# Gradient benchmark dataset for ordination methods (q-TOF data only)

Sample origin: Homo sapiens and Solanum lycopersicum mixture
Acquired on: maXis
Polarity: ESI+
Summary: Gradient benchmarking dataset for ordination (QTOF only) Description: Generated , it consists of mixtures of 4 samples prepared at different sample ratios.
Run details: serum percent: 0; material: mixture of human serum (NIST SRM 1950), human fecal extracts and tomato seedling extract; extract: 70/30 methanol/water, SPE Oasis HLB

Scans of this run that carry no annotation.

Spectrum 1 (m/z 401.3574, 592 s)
109.063; 6% | 121.065; 4% | 137.059; 100% | 138.063; 8% | 149.097; 3% | 151.077; 2% | 163.076; 13% | 177.091; 33% | 178.093; 4% | 191.106; 15% | 192.110; 2%

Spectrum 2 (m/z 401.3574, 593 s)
109.065; 6% | 137.059; 100% | 138.062; 9% | 149.097; 3% | 151.075; 3% | 163.075; 12% | 177.091; 32% | 178.095; 4% | 191.106; 11%

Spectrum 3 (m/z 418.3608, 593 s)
95.082; 2% | 108.057; 5% | 109.101; 4% | 121.066; 3% | 136.052; 33% | 137.059; 69% | 138.067; 32% | 149.058; 4% | 149.100; 3% | 150.067; 15% | 151.074; 5% | 161.058; 4% | 161.097; 3% | 163.073; 7% | 175.074; 9% | 177.091; 100% | 178.095; 12% | 179.095; 2% | 191.106; 12% | 192.113; 4% | 206.133; 4% | 217.121; 6% | 245.154; 2% | 255.214; 3% | 331.219; 5% | 400.333; 87% | 401.338; 21% | 402.346; 5%

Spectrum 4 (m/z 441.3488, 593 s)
95.073; 3% | 107.087; 4% | 121.101; 7% | 137.057; 5% | 149.096; 3% | 158.034; 100% | 159.040; 10% | 160.047; 12% | 165.093; 8% | 173.136; 6% | 175.149; 7% | 176.042; 5% | 179.108; 3% | 187.112; 5% | 199.072; 21% | 201.164; 3% | 203.138; 3% | 215.178; 3% | 303.266; 4% | 305.282; 47% | 306.287; 13% | 424.351; 3%

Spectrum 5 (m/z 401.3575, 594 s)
109.063; 5% | 137.059; 100% | 138.063; 9% | 149.096; 3% | 151.075; 4% | 163.075; 12% | 177.091; 33% | 178.094; 3% | 191.106; 12%

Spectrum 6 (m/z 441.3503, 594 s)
109.099; 2% | 149.092; 2% | 158.033; 100% | 159.037; 11% | 160.049; 9% | 176.044; 7% | 189.164; 3% | 199.073; 14% | 200.078; 4% | 303.264; 2% | 305.282; 52% | 306.286; 11% | 422.315; 4% | 425.298; 3%

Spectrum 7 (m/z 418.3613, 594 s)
108.056; 3% | 109.063; 2% | 109.101; 4% | 121.065; 2% | 123.116; 2% | 136.050; 28% | 137.059; 79% | 138.066; 34% | 139.067; 2% | 149.059; 4% | 149.096; 2% | 150.067; 13% | 151.074; 3% | 161.058; 6% | 163.075; 9% | 175.076; 8% | 177.090; 100% | 178.094; 12% | 189.091; 4% | 191.107; 9% | 192.114; 4% | 204.114; 2% | 206.131; 2% | 217.123; 4% | 400.333; 87% | 401.338; 20% | 402.340; 3%

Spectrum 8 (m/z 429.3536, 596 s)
93.069; 14% | 95.084; 14% | 109.103; 13% | 121.102; 12% | 133.099; 9% | 137.057; 24% | 137.095; 13% | 147.110; 11% | 149.094; 18% | 151.075; 42% | 161.132; 14% | 165.056; 41% | 165.091; 76% | 167.071; 100% | 168.075; 13% | 175.074; 11% | 175.150; 11% | 177.090; 21% | 179.072; 10% | 189.092; 15% | 191.108; 15% | 193.086; 19% | 203.102; 16% | 205.090; 15% | 205.122; 15% | 207.099; 21% | 219.103; 11% | 233.109; 9%

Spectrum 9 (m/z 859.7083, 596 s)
440.326; 58% | 441.333; 100% | 442.337; 25% | 443.340; 4% | 485.357; 3% | 598.427; 4% | 599.430; 2% | 856.658; 4% | 857.568; 2% | 857.662; 20%

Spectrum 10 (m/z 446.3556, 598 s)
137.097; 7% | 149.094; 5% | 150.065; 4% | 151.075; 100% | 152.080; 10% | 165.091; 59% | 166.094; 10% | 173.091; 2% | 173.132; 2% | 175.110; 5% | 177.090; 12% | 179.075; 3% | 187.109; 3% | 189.090; 5% | 189.129; 4% | 190.098; 3% | 191.107; 48% | 192.111; 4% | 201.127; 3% | 203.106; 7% | 203.142; 3% | 205.122; 17% | 206.124; 3% | 219.137; 4% | 400.335; 6% | 401.340; 4% | 428.331; 3% | 429.341; 2%

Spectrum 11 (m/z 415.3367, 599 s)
107.084; 5% | 119.086; 9% | 121.101; 14% | 125.098; 9% | 131.086; 5% | 133.099; 9% | 143.083; 6% | 145.099; 4% | 147.114; 15% | 151.111; 8% | 157.102; 34% | 159.116; 14% | 161.130; 6% | 171.119; 13% | 173.127; 6% | 175.113; 10% | 177.090; 5% | 197.132; 6% | 211.152; 6% | 213.160; 6% | 224.157; 6% | 238.173; 4% | 253.194; 100% | 254.199; 16% | 255.209; 9% | 271.205; 70% | 272.211; 12% | 273.221; 6%

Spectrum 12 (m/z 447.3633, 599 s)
123.080; 6% | 137.096; 3% | 149.096; 5% | 150.066; 3% | 151.075; 100% | 152.080; 11% | 163.108; 2% | 165.090; 37% | 166.094; 5% | 173.096; 3% | 175.113; 3% | 177.091; 11% | 187.114; 3% | 189.093; 3% | 189.127; 3% | 190.099; 2% | 191.107; 33% | 192.109; 5% | 203.108; 4% | 203.143; 2% | 205.121; 15% | 206.124; 2% | 400.336; 4% | 428.324; 2% | 429.332; 2%

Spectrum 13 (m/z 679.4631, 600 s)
105.073; 5% | 122.006; 5% | 122.030; 23% | 130.048; 16% | 131.051; 5% | 165.092; 67% | 188.039; 12% | 205.123; 12% | 233.057; 6% | 234.045; 11% | 251.070; 100% | 252.070; 20% | 253.065; 6% | 399.180; 5% | 419.010; 6% | 430.377; 5% | 485.371; 5% | 508.509; 10% | 636.171; 5%

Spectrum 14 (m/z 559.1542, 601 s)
165.089; 100% | 184.907; 72% | 187.121; 67% | 223.061; 83% | 225.176; 65% | 245.197; 81% | 337.233; 72% | 356.071; 89% | 357.065; 90% | 361.033; 74% | 372.296; 65% | 409.370; 68% | 442.322; 72% | 557.432; 83%

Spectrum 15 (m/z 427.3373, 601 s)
107.086; 6% | 119.076; 5% | 120.081; 22% | 121.102; 11% | 135.113; 13% | 147.119; 9% | 149.070; 9% | 149.094; 44% | 149.132; 12% | 151.075; 100% | 152.079; 11% | 163.111; 7% | 164.086; 5% | 165.090; 34% | 166.089; 11% | 175.148; 18% | 177.089; 6% | 185.133; 5% | 191.106; 55% | 191.177; 20% | 192.113; 7% | 201.167; 7% | 203.111; 7% | 205.123; 10% | 216.113; 7% | 221.119; 11% | 229.193; 5% | 243.211; 5%

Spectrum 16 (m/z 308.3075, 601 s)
95.083; 64% | 98.060; 63% | 100.068; 40% | 109.063; 48% | 135.121; 33% | 145.101; 60% | 154.122; 100% | 182.155; 45% | 184.202; 35% | 196.165; 31% | 218.873; 58% | 236.875; 40% | 252.233; 53%

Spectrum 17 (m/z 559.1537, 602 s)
135.117; 18% | 183.079; 19% | 223.064; 92% | 224.064; 100% | 225.049; 89% | 226.047; 33% | 227.040; 72% | 281.234; 16% | 285.008; 54% | 286.011; 40% | 286.959; 20% | 287.009; 38% | 289.002; 21% | 299.066; 83% | 300.068; 40% | 301.061; 80% | 303.024; 25% | 304.037; 18% | 356.064; 21% | 357.069; 77% | 357.276; 19% | 358.073; 20% | 359.080; 34% | 434.374; 22% | 510.238; 18% | 556.407; 16%

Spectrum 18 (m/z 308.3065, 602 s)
81.067; 12% | 84.081; 10% | 93.072; 13% | 95.047; 26% | 95.085; 39% | 97.099; 12% | 98.059; 33% | 99.063; 19% | 105.065; 12% | 109.063; 35% | 109.102; 19% | 112.076; 16% | 126.089; 20% | 126.123; 11% | 135.114; 11% | 140.109; 21% | 152.106; 19% | 154.123; 26% | 168.136; 24% | 182.157; 10% | 184.205; 41% | 196.168; 10% | 235.206; 23% | 236.866; 10% | 240.267; 34% | 252.233; 100% | 253.234; 16% | 266.286; 16%

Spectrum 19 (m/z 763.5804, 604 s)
145.099; 6% | 184.074; 100% | 185.078; 18% | 186.079; 9% | 199.146; 3% | 215.184; 6% | 245.154; 9% | 247.143; 3% | 255.178; 4% | 309.258; 60% | 310.265; 12% | 319.242; 8% | 327.272; 3% | 337.256; 13% | 338.262; 6% | 339.262; 3% | 355.191; 3% | 355.264; 93% | 356.263; 22% | 357.274; 9% | 358.281; 5% | 373.275; 37% | 374.279; 7% | 391.286; 10% | 426.238; 5% | 760.572; 3% | 761.609; 3% | 763.580; 3%

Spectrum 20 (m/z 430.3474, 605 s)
103.055; 8% | 107.047; 2% | 107.087; 3% | 120.079; 100% | 121.083; 13% | 121.100; 5% | 123.112; 2% | 131.048; 5% | 149.056; 3% | 149.099; 3% | 163.141; 2% | 165.091; 2% | 166.087; 27% | 167.090; 3%

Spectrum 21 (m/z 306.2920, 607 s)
98.061; 100% | 107.083; 33% | 109.067; 45% | 121.027; 30% | 153.108; 43% | 177.154; 31% | 218.876; 28% | 236.876; 41% | 278.284; 35%

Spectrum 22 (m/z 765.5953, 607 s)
145.104; 5% | 149.130; 5% | 159.125; 6% | 184.074; 31% | 215.181; 8% | 227.142; 10% | 245.156; 12% | 247.172; 7% | 255.168; 7% | 261.183; 6% | 275.197; 6% | 309.256; 36% | 310.261; 12% | 319.245; 8% | 328.263; 6% | 337.252; 24% | 338.258; 7% | 339.268; 7% | 355.264; 63% | 356.267; 17% | 357.280; 100% | 358.275; 11% | 373.274; 38% | 374.271; 9% | 375.277; 6% | 391.286; 12% | 729.555; 10% | 730.530; 9%

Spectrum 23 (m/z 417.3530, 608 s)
107.085; 5% | 109.063; 6% | 109.103; 5% | 120.089; 4% | 121.101; 5% | 133.102; 5% | 135.117; 11% | 137.058; 32% | 145.099; 8% | 147.115; 11% | 149.101; 5% | 153.051; 4% | 159.117; 20% | 160.121; 4% | 161.132; 100% | 162.138; 9% | 163.077; 7% | 173.135; 18% | 177.091; 37% | 189.166; 5% | 191.105; 9% | 199.145; 7% | 213.166; 5% | 215.173; 6% | 255.212; 84% | 256.217; 10% | 273.224; 93% | 274.224; 23%

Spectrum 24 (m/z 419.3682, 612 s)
109.063; 4% | 121.063; 2% | 136.051; 9% | 137.059; 100% | 138.065; 17% | 149.095; 3% | 150.067; 5% | 151.076; 2% | 153.054; 3% | 161.059; 2% | 161.133; 2% | 163.076; 16% | 177.091; 89% | 178.094; 10% | 191.107; 28% | 192.112; 6% | 255.210; 3% | 273.222; 3% | 400.335; 8%

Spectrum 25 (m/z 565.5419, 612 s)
93.069; 9% | 95.085; 12% | 97.102; 15% | 107.085; 10% | 109.099; 11% | 111.082; 6% | 111.116; 7% | 121.099; 20% | 123.116; 8% | 125.094; 8% | 135.116; 37% | 137.133; 7% | 139.110; 11% | 149.131; 28% | 153.127; 12% | 163.149; 16% | 167.141; 13% | 177.163; 15% | 181.161; 7% | 191.181; 17% | 195.174; 7% | 209.191; 9% | 247.242; 58% | 248.245; 14% | 265.252; 100% | 266.258; 14% | 529.501; 13% | 530.505; 6%

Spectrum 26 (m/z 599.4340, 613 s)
95.084; 3% | 97.063; 13% | 98.068; 3% | 113.095; 64% | 114.099; 6% | 119.084; 4% | 121.069; 3% | 131.084; 2% | 133.099; 3% | 137.095; 4% | 145.102; 3% | 147.078; 4% | 155.107; 100% | 156.109; 8% | 157.103; 3% | 171.112; 3% | 173.134; 2% | 195.122; 3% | 199.113; 2% | 209.135; 2% | 221.131; 3% | 221.155; 2% | 223.147; 3% | 225.126; 3% | 249.162; 2% | 339.218; 7% | 357.227; 5% | 599.431; 4%

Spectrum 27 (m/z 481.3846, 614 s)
124.990; 59% | 156.004; 66% | 177.099; 72% | 181.028; 49% | 189.161; 50% | 193.982; 60% | 196.012; 65% | 201.016; 69% | 203.062; 45% | 205.984; 94% | 212.901; 45% | 222.908; 66% | 224.920; 49% | 229.904; 53% | 240.915; 50% | 244.897; 46% | 268.964; 45% | 314.263; 44% | 319.260; 83% | 323.953; 50% | 334.950; 48% | 423.366; 62% | 441.326; 63% | 479.355; 100%

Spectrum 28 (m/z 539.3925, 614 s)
256.269; 5% | 282.282; 3% | 284.291; 2% | 311.295; 3% | 355.065; 3% | 357.071; 3% | 361.147; 2% | 379.151; 2% | 395.186; 3% | 395.256; 100% | 396.256; 27% | 397.261; 4% | 399.186; 3% | 400.184; 2% | 536.275; 9% | 537.286; 7% | 537.408; 5%

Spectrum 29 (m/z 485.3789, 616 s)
131.989; 8% | 189.056; 8% | 189.162; 18% | 199.026; 8% | 202.063; 9% | 203.031; 8% | 203.065; 40% | 211.873; 11% | 216.158; 9% | 227.105; 16% | 245.152; 14% | 255.242; 8% | 319.259; 14% | 339.221; 8% | 467.355; 11% | 468.375; 9% | 482.377; 37% | 483.345; 100% | 483.378; 62% | 483.430; 12%

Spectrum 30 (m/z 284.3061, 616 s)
79.054; 22% | 88.074; 19% | 95.084; 35% | 97.064; 51% | 97.099; 50% | 102.090; 81% | 107.084; 100% | 109.101; 44% | 111.080; 39% | 111.113; 22% | 121.099; 75% | 125.096; 26% | 135.116; 78% | 139.111; 18% | 149.132; 84% | 153.133; 25% | 158.154; 63% | 163.150; 25% | 168.146; 18% | 176.112; 20% | 200.202; 36% | 228.225; 35% | 230.873; 19% | 238.884; 30% | 246.910; 21%

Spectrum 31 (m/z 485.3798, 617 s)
85.029; 3% | 109.101; 3% | 121.105; 2% | 139.109; 2% | 145.096; 2% | 203.068; 4% | 204.099; 2% | 212.978; 2% | 235.135; 2% | 256.267; 2% | 283.268; 3% | 465.327; 2% | 481.372; 2% | 482.366; 11% | 483.112; 2% | 483.344; 100%

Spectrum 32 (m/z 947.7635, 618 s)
481.372; 2% | 483.344; 14% | 484.358; 3% | 485.362; 100% | 486.362; 28% | 487.363; 6%

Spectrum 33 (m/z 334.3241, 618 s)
81.036; 17% | 95.082; 44% | 98.063; 43% | 109.101; 57% | 110.060; 36% | 122.076; 27% | 123.118; 24% | 128.051; 17% | 151.112; 100% | 152.105; 20% | 154.129; 39% | 166.128; 24% | 168.145; 17% | 179.145; 19% | 180.143; 20% | 181.138; 18% | 194.154; 37% | 208.204; 17% | 218.865; 30% | 237.874; 26% | 266.248; 21% | 278.242; 21%

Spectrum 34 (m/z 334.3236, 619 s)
93.068; 32% | 95.043; 18% | 95.084; 50% | 96.085; 24% | 98.060; 39% | 107.048; 29% | 107.084; 46% | 109.103; 35% | 121.101; 52% | 123.079; 32% | 123.115; 30% | 128.110; 19% | 131.086; 25% | 135.116; 48% | 138.126; 23% | 151.111; 100% | 152.104; 30% | 154.120; 59% | 166.119; 33% | 168.141; 33% | 180.140; 27% | 182.148; 20% | 194.153; 21% | 196.174; 18% | 261.226; 25% | 278.251; 23% | 280.267; 21% | 306.328; 18%

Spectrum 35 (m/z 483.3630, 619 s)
97.063; 6% | 125.085; 6% | 134.975; 7% | 190.996; 9% | 191.099; 6% | 193.855; 6% | 227.103; 7% | 256.265; 8% | 287.960; 6% | 295.145; 6% | 465.333; 7% | 481.367; 100%

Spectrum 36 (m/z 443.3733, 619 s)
83.090; 5% | 109.096; 12% | 121.105; 6% | 133.100; 9% | 137.093; 5% | 147.119; 7% | 149.069; 6% | 149.096; 15% | 161.132; 7% | 163.108; 5% | 165.090; 100% | 166.089; 10% | 175.150; 5% | 176.116; 5% | 177.089; 11% | 187.116; 5% | 188.115; 6% | 189.091; 6% | 189.160; 7% | 191.106; 16% | 201.130; 6% | 201.173; 6% | 203.108; 5% | 205.123; 20% | 215.176; 7% | 217.120; 7% | 231.129; 6% | 243.134; 6%

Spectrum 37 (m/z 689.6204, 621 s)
221.064; 12% | 239.241; 4% | 272.193; 3% | 286.028; 7% | 318.056; 6% | 328.220; 4% | 328.266; 23% | 329.264; 8% | 338.278; 5% | 340.243; 4% | 340.298; 3% | 355.260; 6% | 356.292; 100% | 357.297; 29% | 364.104; 3% | 414.125; 7% | 484.204; 3% | 574.489; 3% | 575.503; 19% | 576.525; 9% | 687.467; 4%

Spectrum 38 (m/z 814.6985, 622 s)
137.062; 5% | 173.113; 4% | 184.073; 77% | 185.075; 6% | 253.200; 5% | 258.936; 5% | 385.331; 4% | 443.318; 4% | 481.366; 100% | 482.366; 24% | 483.382; 5% | 485.360; 4% | 563.271; 4% | 795.572; 4% | 811.536; 6% | 812.620; 4%

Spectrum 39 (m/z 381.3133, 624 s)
131.000; 33% | 134.995; 14% | 140.985; 15% | 143.000; 25% | 145.014; 18% | 149.008; 12% | 153.019; 31% | 154.997; 14% | 157.013; 29% | 167.038; 35% | 170.997; 16% | 171.031; 28% | 172.990; 12% | 174.989; 76% | 176.986; 31% | 181.049; 25% | 183.045; 16% | 185.010; 62% | 187.004; 17% | 189.006; 100% | 191.002; 37% | 195.067; 15% | 199.028; 72% | 201.017; 15% | 203.022; 54% | 205.018; 16% | 213.043; 22% | 225.042; 14%

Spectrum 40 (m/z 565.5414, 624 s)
93.071; 13% | 95.085; 24% | 97.101; 13% | 109.099; 19% | 121.099; 24% | 123.119; 11% | 135.113; 33% | 137.133; 9% | 139.113; 23% | 149.133; 34% | 163.148; 38% | 165.163; 14% | 177.161; 14% | 181.159; 10% | 191.181; 27% | 195.171; 23% | 205.193; 11% | 209.198; 10% | 247.242; 85% | 248.244; 17% | 265.253; 100% | 266.256; 20% | 284.290; 12% | 311.221; 20% | 311.293; 12% | 339.246; 15% | 529.494; 8% | 563.426; 23%

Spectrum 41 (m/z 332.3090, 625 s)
91.057; 37% | 95.078; 93% | 97.101; 37% | 98.060; 100% | 107.046; 54% | 107.086; 37% | 109.101; 33% | 110.097; 30% | 111.085; 33% | 117.075; 29% | 118.037; 31% | 121.099; 56% | 124.073; 67% | 136.076; 37% | 136.112; 34% | 137.011; 30% | 139.072; 30% | 148.110; 35% | 150.095; 37% | 150.129; 32% | 151.114; 37% | 152.107; 76% | 154.121; 82% | 218.871; 34% | 233.228; 29% | 236.877; 40% | 303.232; 32% | 330.324; 43%

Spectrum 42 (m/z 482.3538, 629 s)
109.069; 5% | 109.099; 4% | 165.092; 7% | 181.081; 4% | 186.062; 24% | 187.074; 15% | 188.075; 4% | 226.878; 5% | 227.055; 6% | 227.103; 68% | 228.107; 21% | 228.223; 5% | 245.116; 4% | 260.103; 5% | 279.226; 4% | 286.922; 4% | 319.261; 100% | 320.264; 22% | 376.909; 6%

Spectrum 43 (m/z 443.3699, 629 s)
93.071; 8% | 95.082; 6% | 105.068; 4% | 109.068; 4% | 121.098; 4% | 137.098; 6% | 149.097; 28% | 161.101; 4% | 163.118; 4% | 165.091; 100% | 166.093; 12% | 167.065; 5% | 174.105; 4% | 175.155; 4% | 177.090; 8% | 179.072; 6% | 187.109; 7% | 189.085; 4% | 189.130; 14% | 199.110; 3% | 203.102; 8% | 203.141; 7% | 205.124; 18% | 229.130; 5% | 237.115; 4% | 251.129; 5% | 399.325; 5% | 423.226; 4%

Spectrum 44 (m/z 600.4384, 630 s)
119.085; 11% | 137.097; 6% | 145.101; 12% | 147.080; 12% | 151.074; 10% | 157.101; 10% | 159.117; 8% | 163.111; 10% | 165.091; 59% | 171.117; 9% | 181.122; 11% | 183.117; 9% | 185.132; 10% | 203.143; 36% | 207.138; 7% | 211.149; 7% | 221.154; 100% | 222.157; 14% | 247.171; 17% | 287.201; 15% | 299.201; 9% | 325.220; 7% | 327.232; 7% | 340.239; 14% | 352.239; 8% | 365.243; 7% | 427.282; 8% | 440.293; 10%

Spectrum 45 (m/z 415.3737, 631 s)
108.055; 3% | 119.083; 2% | 123.081; 9% | 133.034; 2% | 133.103; 3% | 137.060; 2% | 147.116; 4% | 149.095; 2% | 151.074; 100% | 152.078; 8% | 161.131; 17% | 162.136; 3% | 163.109; 2% | 165.091; 6% | 177.095; 8% | 178.091; 4% | 191.105; 30% | 192.108; 6% | 205.123; 8% | 206.121; 4% | 255.210; 6% | 271.204; 5% | 273.220; 19% | 274.228; 3%

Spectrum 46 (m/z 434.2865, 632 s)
107.046; 4% | 109.070; 4% | 119.090; 4% | 123.076; 4% | 131.083; 3% | 137.067; 3% | 145.101; 8% | 149.102; 4% | 150.065; 22% | 151.076; 100% | 152.079; 21% | 153.056; 8% | 162.139; 3% | 163.979; 3% | 175.073; 5% | 183.116; 3% | 191.106; 34% | 192.110; 8% | 201.135; 3% | 203.012; 4% | 209.130; 4% | 223.148; 3% | 245.060; 3% | 293.202; 3% | 346.287; 3% | 414.349; 28% | 415.357; 13% | 416.357; 3%

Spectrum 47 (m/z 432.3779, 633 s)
122.074; 2% | 135.079; 2% | 137.059; 2% | 150.067; 22% | 151.075; 100% | 152.080; 15% | 153.081; 3% | 164.081; 3% | 165.090; 2% | 175.075; 4% | 177.093; 5% | 189.092; 4% | 191.106; 30% | 192.111; 3% | 203.105; 2% | 205.124; 5% | 414.348; 46% | 415.354; 14%

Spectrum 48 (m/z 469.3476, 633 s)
123.045; 5% | 144.081; 3% | 146.056; 3% | 159.093; 6% | 185.046; 2% | 187.038; 100% | 188.038; 11% | 188.071; 30% | 205.059; 3% | 205.096; 3% | 215.016; 3% | 319.263; 2% | 337.147; 2% | 467.348; 9%

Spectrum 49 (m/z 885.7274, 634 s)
454.342; 100% | 455.346; 35% | 456.349; 6%

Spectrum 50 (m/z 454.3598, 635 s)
79.057; 9% | 151.074; 29% | 152.078; 10% | 172.051; 98% | 173.062; 17% | 175.154; 8% | 191.068; 9% | 205.121; 10% | 213.088; 42% | 246.079; 9% | 281.172; 8% | 283.267; 8% | 305.284; 100% | 306.283; 26%

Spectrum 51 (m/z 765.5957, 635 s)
161.132; 2% | 163.148; 2% | 175.148; 2% | 184.073; 3% | 201.163; 2% | 215.179; 6% | 221.152; 2% | 227.142; 3% | 243.212; 2% | 245.154; 6% | 247.169; 3% | 261.184; 3% | 309.258; 22% | 310.261; 5% | 319.243; 3% | 321.258; 3% | 337.252; 17% | 338.257; 5% | 339.268; 6% | 355.264; 71% | 356.267; 19% | 357.279; 100% | 358.283; 19% | 373.273; 16% | 374.276; 4% | 729.545; 17% | 730.551; 9% | 731.551; 3%
